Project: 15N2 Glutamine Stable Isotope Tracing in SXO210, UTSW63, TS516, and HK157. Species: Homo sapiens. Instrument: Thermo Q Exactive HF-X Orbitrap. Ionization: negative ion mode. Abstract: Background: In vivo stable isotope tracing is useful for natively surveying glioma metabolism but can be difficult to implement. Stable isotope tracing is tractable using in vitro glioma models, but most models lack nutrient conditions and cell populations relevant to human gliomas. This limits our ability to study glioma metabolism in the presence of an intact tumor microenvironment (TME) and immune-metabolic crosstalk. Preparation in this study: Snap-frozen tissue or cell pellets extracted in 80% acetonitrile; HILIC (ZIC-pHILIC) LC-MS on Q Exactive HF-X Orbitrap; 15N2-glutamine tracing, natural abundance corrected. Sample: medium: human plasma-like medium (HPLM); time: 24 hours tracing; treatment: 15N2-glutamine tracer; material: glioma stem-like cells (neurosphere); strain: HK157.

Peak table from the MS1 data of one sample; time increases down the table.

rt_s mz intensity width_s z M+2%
385 466.953 6.2e4 35 - -
385 442.992 5.2e4 30 - -
385 229.134 4.4e4 8 - -
385 352.104 4.3e4 76 - -
385 606.941 3.8e4 26 - -
386 185.118 4.0e4 77 - -
386 385.108 3.2e4 6 - -
387 198.038 1.1e5 7 - -
387 201.013 7.3e4 6 - -
387 263.958 3.6e4 15 - -
389 115.053 3.8e5 4 1 -
389 74.025 1.2e5 9 - -
390 140.986 2.1e5 6 - -
390 119.011 5.9e4 15 - -
390 400.000 5.6e4 7 - -
390 278.062 4.7e4 7 - -
390 124.973 4.4e4 14 - -
390 200.030 4.4e4 8 - -
390 317.997 4.3e4 8 - -
390 209.010 3.4e4 50 - -
390 294.960 3.3e4 37 - -
391 72.993 5.7e5 16 - -
391 212.033 2.1e5 7 - -
391 251.101 1.9e5 6 - -
391 256.068 8.9e4 7 - -
391 272.045 6.6e4 7 - -
391 155.010 6.5e4 8 - -
391 198.074 5.8e4 9 - -
391 154.048 5.6e4 8 - -
391 252.098 5.1e4 6 - -
391 236.052 4.8e4 5 - -
391 138.031 4.4e4 80 - -
391 215.007 4.0e4 7 - -
391 415.974 3.7e4 5 - -
391 282.084 3.4e4 11 - -
391 174.011 3.3e4 8 - -
391 338.071 3.2e4 6 - -
392 199.033 2.7e5 9 - -
392 196.072 2.3e5 8 - -
392 117.069 1.8e5 7 - -
392 197.056 1.0e5 9 - -
392 172.014 1.0e5 8 - -
392 156.007 9.3e4 7 - -
392 112.017 7.6e4 7 - -
392 125.025 4.0e4 43 - -
392 482.003 3.4e4 8 - -
393 182.043 5.8e4 7 - -
394 140.986 2.0e5 11 - -
394 168.986 4.7e4 8 - -
396 256.086 6.4e4 9 - -
396 248.939 6.2e4 7 - -
396 84.991 4.9e4 9 - -
396 160.977 3.3e4 8 - -
396 291.007 3.2e4 32 - -
397 142.975 5.3e5 11 - -
397 129.032 5.1e5 7 - -
397 112.985 3.9e5 9 - -
397 210.038 1.3e5 7 - -
397 187.010 1.1e5 9 - -
397 128.959 1.0e5 7 - -
397 213.013 8.5e4 8 - -
397 211.035 5.0e4 6 - -
397 330.942 4.6e4 8 - -
397 209.004 4.5e4 36 - -
397 150.017 4.5e4 7 - -
397 188.971 4.4e4 5 - -
397 144.973 3.6e4 12 - -
397 232.020 3.4e4 5 - -
398 105.019 3.0e5 7 - -
398 91.004 1.9e5 7 - -
398 202.987 1.6e5 11 - -
398 166.993 5.7e4 11 - -
398 388.116 3.6e4 5 - -
399 164.010 5.2e5 112 - -
399 237.024 1.2e5 11 - -
399 305.079 1.1e5 7 - -
399 237.160 1.0e5 9 - -
399 230.045 7.4e4 93 - -
399 321.052 4.4e4 6 - -
399 505.083 3.8e4 11 - -
400 338.043 1.4e5 8 - -
400 257.058 8.6e4 8 - -
400 537.030 5.0e4 8 - -
400 478.987 4.2e4 22 - -
400 483.100 3.7e4 7 - -
400 238.088 3.6e4 8 - -
400 463.013 3.6e4 8 - -
401 322.069 4.1e5 8 1 -
401 335.068 3.4e5 9 1 9
401 275.047 3.1e5 9 1 -
401 497.172 2.5e5 6 1 -
401 295.050 1.8e5 8 - -
401 341.076 1.5e5 9 - -
401 513.146 1.3e5 6 - -
401 357.050 1.3e5 8 - -
401 401.097 1.2e5 8 1 -
401 105.019 1.2e5 22 - -
401 439.053 9.9e4 9 - -
401 521.056 7.8e4 8 - -
401 417.071 7.7e4 8 - -
401 297.047 6.3e4 9 - -
401 395.081 6.0e4 7 - -
401 168.985 5.8e4 25 - -
401 396.984 5.7e4 18 - -
401 311.024 5.7e4 9 - -
401 79.957 5.4e4 7 - -
401 523.035 5.1e4 8 - -
401 238.091 4.4e4 7 - -
401 381.069 3.3e4 11 - -
403 141.013 1.1e5 35 - -
403 423.079 8.9e4 8 - -
403 397.043 5.4e4 8 - -
403 413.017 3.5e4 7 - -
403 477.083 3.4e4 5 - -
403 539.009 3.4e4 8 - -
404 284.990 3.4e4 21 - -
404 228.984 3.2e4 39 - -
405 203.023 9.0e4 16 - -
405 502.947 3.5e4 20 - -
406 158.989 2.2e5 33 - -
406 202.026 8.6e4 64 - -
406 418.974 3.7e4 21 - -
406 264.953 3.5e4 28 - -
407 299.006 1.1e5 22 - -
407 278.986 9.6e4 67 - -
407 365.031 6.1e4 18 - -
408 223.020 2.7e5 28 - -
408 141.048 1.8e5 7 - -
408 174.992 1.7e5 63 - -
408 236.992 9.8e4 21 - -
408 458.966 3.9e4 26 - -
410 328.984 1.7e5 70 - -
410 305.023 1.3e5 26 - -
410 124.991 1.1e5 7 - -
410 238.994 1.0e5 26 - -
410 141.020 9.0e4 28 - -
410 220.119 6.0e4 7 - -
410 564.931 4.8e4 15 - -
410 280.927 3.8e4 20 - -
410 622.915 3.7e4 14 - -
410 116.928 3.7e4 28 - -
410 141.026 3.6e4 38 - -
410 231.023 3.5e4 5 - -
411 99.006 3.4e5 91 - -
411 102.019 2.8e5 18 - -
411 345.015 1.1e5 25 - -
411 403.000 7.0e4 15 - -
411 387.026 6.5e4 14 - -
411 508.964 5.5e4 16 - -
411 228.049 3.9e4 5 - -
411 463.010 3.9e4 14 - -
412 173.957 1.0e5 63 - -
412 376.963 7.0e4 19 - -
412 156.998 5.9e4 37 - -
412 201.113 3.2e4 12 - -
413 87.020 6.3e4 38 - -
413 294.960 3.2e4 23 - -
414 137.035 8.5e4 7 - -
414 284.051 6.6e4 8 - -
414 320.997 6.3e4 22 - -
414 278.043 5.2e4 9 - -
414 157.036 3.2e4 5 - -
414 294.903 3.2e4 22 - -
415 186.997 2.7e5 7 - -
415 101.024 2.3e5 150 - -
415 184.022 1.3e5 7 - -
415 262.069 1.2e5 11 - -
415 202.048 9.3e4 8 - -
415 282.083 7.3e4 7 - -
415 124.001 7.3e4 6 - -
415 524.938 7.0e4 21 - -
415 127.003 5.9e4 7 - -
415 218.022 5.1e4 9 - -
415 300.025 4.7e4 11 - -
415 159.978 4.4e4 5 - -
415 265.044 3.4e4 6 - -
415 382.028 3.3e4 11 - -
417 203.022 6.1e4 7 - -
418 154.947 2.9e5 63 - -
418 141.048 1.6e5 12 - -
418 168.985 5.6e4 15 - -
418 157.027 4.0e4 18 - -
418 176.056 4.0e4 36 - -
419 232.979 1.0e5 57 - -
419 157.062 3.4e4 28 - -
419 340.924 3.3e4 33 - -
419 141.022 3.1e4 27 - -
420 75.009 4.3e5 9 - -
420 140.986 1.4e5 14 - -
421 170.997 3.5e5 7 - -
421 265.929 3.8e4 28 - -
423 162.940 9.1e4 19 - -
423 220.082 6.1e4 5 - -
423 168.994 5.2e4 6 - -
423 203.023 4.1e4 12 - -
423 304.940 3.6e4 21 - -
423 402.916 3.2e4 35 - -
424 128.010 4.8e5 60 - -
424 168.949 9.4e4 13 - -
424 156.955 3.1e4 22 - -
426 102.056 2.8e5 9 - -
426 228.018 1.3e5 9 - -
426 192.087 9.3e4 8 - -
426 384.960 5.9e4 7 - -
427 152.996 6.3e5 6 - -
427 181.071 5.0e5 6 - -
427 242.051 4.5e5 40 1 -
427 141.048 1.3e5 12 - -
427 145.062 5.7e4 9 - -
427 254.884 5.4e4 33 - -
427 174.977 3.8e4 5 - -
427 240.908 3.5e4 33 - -
427 342.882 3.2e4 41 - -
427 336.945 3.2e4 36 - -
428 116.972 5.1e5 29 - -
428 87.045 4.2e5 6 1 -
428 320.913 6.3e4 18 - -
428 224.862 5.4e4 15 - -
428 336.887 5.0e4 27 - -
428 234.999 4.8e4 5 - -
430 294.877 3.6e4 27 - -
430 376.880 3.1e4 13 - -
431 132.946 9.0e4 30 - -
432 78.959 4.0e5 5 - -
432 376.054 6.5e4 7 - -
432 132.030 4.4e4 13 - -
432 496.013 3.3e4 6 - -
432 144.975 3.3e4 29 - -
432 86.000 3.2e4 32 - -
433 278.077 4.3e5 8 1 -
433 254.033 3.6e5 8 - -
433 294.051 1.5e5 8 - -
433 270.007 1.2e5 9 - -
433 382.062 1.1e5 8 - -
433 398.036 1.0e5 9 - -
433 256.030 1.0e5 8 - -
433 373.992 9.8e4 8 - -
433 415.138 8.4e4 6 - -
433 360.080 8.2e4 8 - -
433 358.018 8.2e4 7 - -
433 281.052 7.0e4 7 - -
433 274.051 6.5e4 8 - -
433 336.036 6.4e4 7 - -
433 455.995 6.1e4 8 - -
433 480.039 5.7e4 7 - -
433 376.138 5.5e4 7 - -
433 300.059 5.2e4 8 - -
433 431.112 4.4e4 5 - -
433 389.966 4.1e4 6 - -
433 235.093 4.0e4 13 - -
433 349.947 3.6e4 8 - -
434 119.947 5.6e5 14 - -
434 230.032 1.7e5 33 - -
434 152.002 1.3e5 7 - -
434 169.030 1.0e5 31 - -
434 244.067 7.2e4 9 - -
434 224.860 7.1e4 5 - -
434 168.985 6.9e4 9 - -
434 385.111 6.3e4 34 - -
434 272.004 6.1e4 8 - -
434 135.921 5.4e4 29 - -
434 414.010 4.3e4 8 - -
434 139.015 3.4e4 41 - -
434 101.079 3.3e4 74 - -
435 72.993 6.4e5 16 - -
435 369.121 1.9e5 9 1 -
435 105.019 1.4e5 8 - -
435 285.045 9.6e4 8 - -
435 192.051 7.1e4 8 - -
435 368.124 5.9e4 7 - -
435 307.084 5.1e4 27 - -
435 316.033 4.2e4 7 - -
435 240.996 3.7e4 6 - -
435 196.078 3.4e4 8 - -
437 239.077 1.6e5 35 - -
437 161.045 1.0e5 35 - -
437 85.029 9.7e4 46 - -
437 163.061 4.3e4 12 - -
437 149.045 4.0e4 27 - -
437 153.017 3.9e4 29 - -
437 176.982 3.7e4 21 - -
437 134.943 3.5e4 27 - -
438 88.004 6.3e5 9 - -
438 222.936 6.7e4 30 - -
438 212.874 4.6e4 16 - -
438 154.026 3.4e4 19 - -
439 113.024 4.6e5 44 1 -
439 71.014 2.0e5 22 - -
439 118.969 1.6e5 35 - -
439 238.910 1.1e5 29 - -
439 134.047 6.5e4 7 - -
439 385.114 4.6e4 8 - -
439 119.059 3.8e4 8 - -
440 116.972 6.0e5 11 - -
440 121.944 2.0e5 36 - -
441 187.097 2.3e5 9 1 -
441 168.949 9.5e4 21 - -
441 168.985 9.1e4 32 - -
441 74.962 8.0e4 11 - -
441 214.975 7.4e4 15 - -
441 278.903 6.1e4 22 - -
441 278.846 4.8e4 13 - -
441 99.020 4.7e4 16 - -
441 262.872 3.9e4 19 - -
441 118.952 3.6e4 31 - -
441 244.906 3.5e4 22 - -
441 344.875 3.5e4 16 - -
441 262.929 3.4e4 25 - -
442 166.054 2.3e5 21 - -
442 196.900 6.2e4 14 - -
442 176.056 5.0e4 20 - -
442 155.037 4.0e4 40 - -
442 174.007 3.6e4 29 - -
442 110.025 3.5e4 94 - -
442 145.962 3.5e4 16 - -
442 260.879 3.3e4 27 - -
442 144.030 3.3e4 22 - -
444 112.017 1.6e5 5 - -
444 143.035 1.0e5 42 - -
444 202.019 7.8e4 7 - -
444 139.984 6.6e4 7 - -
444 205.052 4.5e4 51 - -
444 236.105 3.4e4 22 - -
444 198.892 3.2e4 12 - -
444 279.057 3.2e4 30 - -
445 179.056 4.1e5 41 1 -
445 132.923 6.6e4 41 - -
445 130.053 4.3e4 6 - -
445 144.975 3.2e4 7 - -
446 214.866 5.1e4 13 - -
446 290.088 4.1e4 6 - -
446 127.999 3.8e4 42 - -
447 288.049 4.3e5 7 1 -
447 287.052 4.2e5 7 1 28
447 111.020 3.7e5 9 - -
447 112.017 3.0e5 5 - -
447 257.036 8.8e4 13 - -
447 323.079 5.5e4 6 - -
447 283.935 4.1e4 10 - -
447 205.027 3.6e4 43 - -
447 275.046 3.3e4 9 - -
448 131.046 4.2e5 7 - -
448 113.014 7.1e4 8 - -
448 134.047 6.7e4 9 - -
448 96.960 5.1e4 6 - -
448 310.114 3.9e4 7 - -
449 152.044 3.8e5 9 - -
449 316.116 3.1e5 9 1 -
449 218.033 1.2e5 22 - -
449 234.047 1.1e5 10 - -
449 225.976 9.0e4 9 - -
449 245.979 8.6e4 8 - -
449 305.095 6.0e4 6 - -
449 116.928 5.5e4 33 - -
449 379.028 5.2e4 8 - -
449 170.992 4.2e4 5 - -
449 252.016 4.0e4 10 - -
449 170.955 4.0e4 6 - -
449 311.110 3.2e4 5 - -
451 283.030 3.9e5 22 1 -
451 361.007 3.5e5 12 - -
451 212.065 3.1e5 9 - -
451 112.051 2.3e5 9 - -
451 299.087 2.2e5 7 - -
451 366.109 2.1e5 20 - -
451 215.039 1.9e5 10 - -
451 145.999 1.6e5 10 - -
451 205.992 1.1e5 9 - -
451 292.072 9.3e4 9 - -
451 310.125 9.0e4 7 - -
451 250.021 8.8e4 7 - -
451 360.011 8.8e4 12 - -
451 357.046 8.4e4 7 - -
451 115.015 7.9e4 63 - -
451 166.039 7.7e4 9 - -
451 387.165 7.5e4 7 - -
451 167.016 7.2e4 5 - -
451 170.010 6.9e4 8 - -
451 415.005 6.0e4 6 - -
451 321.069 5.1e4 6 - -
451 152.996 4.9e4 7 - -
451 294.991 4.8e4 10 - -
451 231.995 4.7e4 6 - -
451 399.031 4.7e4 5 - -
451 294.069 4.3e4 9 - -
451 247.976 4.2e4 7 - -
451 157.006 4.1e4 31 - -
451 363.004 3.9e4 9 - -
451 189.088 3.8e4 6 - -
451 214.044 3.3e4 7 - -
452 203.994 3.9e5 8 - -
452 341.072 1.6e5 6 - -
452 228.039 1.1e5 9 - -
452 282.033 9.6e4 23 - -
452 145.062 8.5e4 8 - -
452 320.072 6.7e4 5 - -
452 137.986 5.9e4 13 - -
452 303.002 5.8e4 5 - -
452 241.092 5.5e4 5 - -
452 510.097 5.5e4 5 - -
